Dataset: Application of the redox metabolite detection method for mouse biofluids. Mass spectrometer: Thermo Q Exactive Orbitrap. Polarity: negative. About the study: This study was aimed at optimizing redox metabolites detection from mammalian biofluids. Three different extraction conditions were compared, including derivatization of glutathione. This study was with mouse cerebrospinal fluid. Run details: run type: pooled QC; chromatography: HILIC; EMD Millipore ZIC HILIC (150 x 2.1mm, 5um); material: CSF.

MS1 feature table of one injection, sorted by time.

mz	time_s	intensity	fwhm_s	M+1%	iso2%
566.040	547	6.9e4	18	-	-
112.988	549	1.8e5	6	-	-
201.021	549	1.6e5	13	-	-
269.249	549	9.6e4	7	-	-
228.205	549	9.3e4	4	-	-
396.999	549	8.7e4	6	-	-
300.039	549	7.4e4	7	-	-
297.153	549	6.4e4	4	-	-
149.097	549	6.3e4	6	-	-
87.045	550	2.6e5	627	-	-
83.014	550	1.8e5	12	-	-
229.977	550	8.2e4	4	-	-
175.051	552	2.4e5	6	-	-
769.071	552	1.4e5	15	-	-
119.035	552	1.1e5	21	-	-
74.991	552	1.0e5	12	-	-
587.028	552	9.2e4	10	-	-
371.067	552	9.1e4	3	-	-
86.025	552	8.0e4	9	-	-
573.030	552	7.1e4	17	13	-
369.057	552	5.0e4	4	-	-
469.211	552	5.0e4	4	-	-
389.003	552	4.6e4	4	-	-
406.009	553	1.1e5	14	-	-
96.977	553	9.8e4	6	-	-
297.153	553	4.9e4	6	-	-
362.050	553	3.9e4	4	-	-
582.034	553	3.7e4	4	-	-
175.043	555	1.4e5	8	-	-
277.943	555	1.3e5	18	-	-
557.058	555	8.8e4	23	-	-
112.987	555	8.6e4	6	-	-
228.997	555	7.4e4	12	-	-
384.019	555	6.4e4	13	-	-
267.233	555	4.5e4	4	-	-
459.001	555	2.6e4	6	-	-
373.028	556	4.0e4	9	-	-
127.051	556	1.8e5	16	-	-
278.999	556	1.7e5	25	-	-
426.938	556	1.4e5	2	-	-
570.999	556	1.2e5	3	-	-
172.143	556	6.6e4	14	-	-
376.041	556	5.5e4	3	-	-
111.045	556	5.3e4	6	-	-
278.002	556	4.9e4	6	-	-
189.004	556	4.9e4	6	-	-
228.205	556	4.2e4	116	-	-
332.063	556	3.6e4	3	-	-
309.019	556	3.5e4	6	-	-
262.153	556	3.1e4	6	-	-
380.029	556	2.7e4	4	-	-
473.185	556	2.6e4	4	-	-
280.236	556	2.4e4	4	-	-
294.179	556	2.3e4	11	-	-
396.024	556	2.1e4	15	-	-
350.976	558	2.0e4	6	-	-
282.252	558	1.1e5	30	-	-
146.065	558	1.0e5	15	-	-
389.034	558	8.5e4	18	-	-
587.049	558	5.4e4	9	-	-
136.040	558	5.0e4	36	-	-
235.121	558	3.7e4	15	-	-
106.996	558	3.5e4	12	-	-
241.144	558	3.3e4	6	-	-
199.098	558	3.2e4	21	-	-
277.144	558	2.9e4	3	-	-
345.044	558	2.0e4	17	-	-
232.983	558	1.9e4	3	-	-
463.017	558	1.8e4	6	-	-
593.940	558	1.8e4	3	-	-
227.071	559	4.1e4	6	-	-
221.182	559	2.8e4	5	-	-
541.090	559	2.8e4	6	-	-
123.056	559	2.7e4	6	-	-
130.096	559	2.5e4	6	-	-
98.967	559	2.2e4	8	-	-
332.965	559	2.1e4	11	-	-
249.171	559	1.9e4	14	-	-
327.034	561	6.2e4	14	-	-
337.998	561	2.1e4	15	-	-
115.040	561	1.4e5	276	-	-
105.019	561	1.3e5	15	-	-
74.991	561	1.1e5	452	-	-
167.044	561	7.7e4	14	-	-
343.076	561	7.2e4	10	15	-
591.944	561	5.9e4	14	37	-
122.991	561	5.0e4	24	-	-
261.073	561	3.7e4	8	-	-
547.953	561	3.2e4	11	-	-
407.045	561	3.0e4	15	-	-
593.037	561	2.7e4	12	-	-
350.995	561	1.9e4	14	-	-
395.021	562	1.6e5	12	-	-
96.977	562	1.0e5	8	-	-
410.986	562	3.6e4	9	-	-
215.005	562	3.5e4	11	-	-
242.221	562	3.1e4	14	-	-
305.978	562	2.5e4	6	-	-
265.083	562	2.4e4	9	-	-
135.945	562	2.2e4	39	-	-
125.097	562	2.2e4	33	-	-
395.009	562	2.1e4	12	-	-
257.981	564	1.3e5	3	-	-
306.985	564	1.2e5	3	-	-
169.087	564	4.5e4	20	-	-
206.989	564	4.2e4	15	-	-
298.047	564	3.9e4	9	-	-
174.999	564	3.7e4	8	-	-
102.020	564	3.6e4	12	-	-
426.937	564	3.4e4	3	-	-
179.989	564	3.0e4	49	-	-
187.061	564	2.7e4	23	-	-
143.035	564	2.2e4	20	-	-
233.191	564	2.1e4	23	-	-
108.022	564	2.0e4	23	-	-
430.982	564	2.0e4	6	-	-
341.109	565	8.9e4	16	-	-
94.993	565	4.6e4	71	-	-
187.098	565	3.3e4	44	-	-
221.182	565	3.1e4	8	-	-
356.976	565	3.0e4	14	-	-
112.040	565	2.4e4	36	-	-
270.975	565	2.4e4	14	-	-
153.031	565	2.3e4	8	-	-
178.993	565	2.2e4	8	-	-
371.024	565	2.1e4	9	-	-
94.038	565	2.0e4	17	-	-
252.964	567	2.6e4	15	-	-
105.056	567	2.4e4	15	-	-
417.003	567	2.2e4	8	-	-
125.061	567	2.2e4	27	-	-
88.988	567	2.1e4	18	-	-
166.051	567	1.9e4	14	-	-
212.075	567	1.8e4	9	-	-
139.040	567	1.8e4	15	-	-
276.992	568	6.7e4	14	-	-
175.014	568	6.4e4	8	-	-
111.020	568	2.9e4	41	-	-
223.077	568	2.8e4	12	-	-
211.134	568	2.7e4	17	-	-
312.172	568	2.5e4	12	-	-
372.977	568	2.0e4	3	-	-
173.119	568	1.8e4	12	-	-
250.979	570	2.8e4	24	-	-
90.971	570	1.9e5	23	-	-
80.965	570	1.5e5	290	-	-
99.045	570	3.9e4	147	-	-
134.047	570	3.6e4	6	-	-
299.044	570	3.3e4	8	-	-
167.038	570	2.6e4	40	-	-
166.023	570	2.5e4	50	-	-
213.982	570	2.5e4	38	-	-
321.047	570	1.9e4	9	-	-
297.883	571	4.6e4	33	-	-
257.982	571	1.5e5	3	-	-
306.986	571	1.3e5	3	-	-
226.997	571	3.9e4	6	-	-
254.015	571	3.1e4	6	-	-
332.063	571	2.0e4	4	-	-
144.030	571	1.9e4	20	-	-
96.977	573	8.5e4	15	-	-
199.025	573	2.4e4	9	-	-
227.129	573	2.1e4	18	-	-
139.077	573	2.1e4	17	-	-
185.118	574	3.2e4	235	-	-
298.914	574	3.0e4	18	-	-
151.077	574	2.7e4	20	-	-
111.028	574	2.1e4	17	-	-
306.986	576	1.6e5	5	-	-
142.999	576	3.0e4	17	-	-
244.906	576	2.6e4	23	-	-
96.009	576	2.4e4	29	-	-
173.046	576	2.2e4	18	-	-
312.915	576	1.9e4	11	-	-
206.950	577	7.5e4	27	-	-
246.930	577	4.1e4	15	-	-
140.966	577	3.7e4	27	-	-
294.904	577	3.5e4	23	-	-
328.879	577	3.5e4	11	-	-
134.973	577	2.1e4	11	-	-
224.028	577	2.0e4	15	-	-
180.958	579	5.6e4	26	-	-
220.936	579	3.3e4	13	-	-
149.061	579	2.3e4	32	-	-
173.958	579	2.3e4	17	-	-
130.051	579	2.1e4	15	-	-
156.943	580	1.7e5	35	-	-
122.968	580	1.2e5	33	-	-
174.041	580	1.1e5	14	-	-
222.915	580	1.1e5	26	-	-
140.978	580	9.6e4	37	-	-
104.035	580	6.8e4	15	-	-
258.921	580	4.9e4	27	-	-
225.099	580	3.6e4	14	-	-
320.896	580	3.2e4	18	-	-
144.976	580	2.5e4	12	-	-
138.942	580	2.3e4	23	-	-
194.940	580	2.1e4	11	-	-
100.986	582	2.2e5	112	-	-
332.063	582	1.5e5	5	-	-
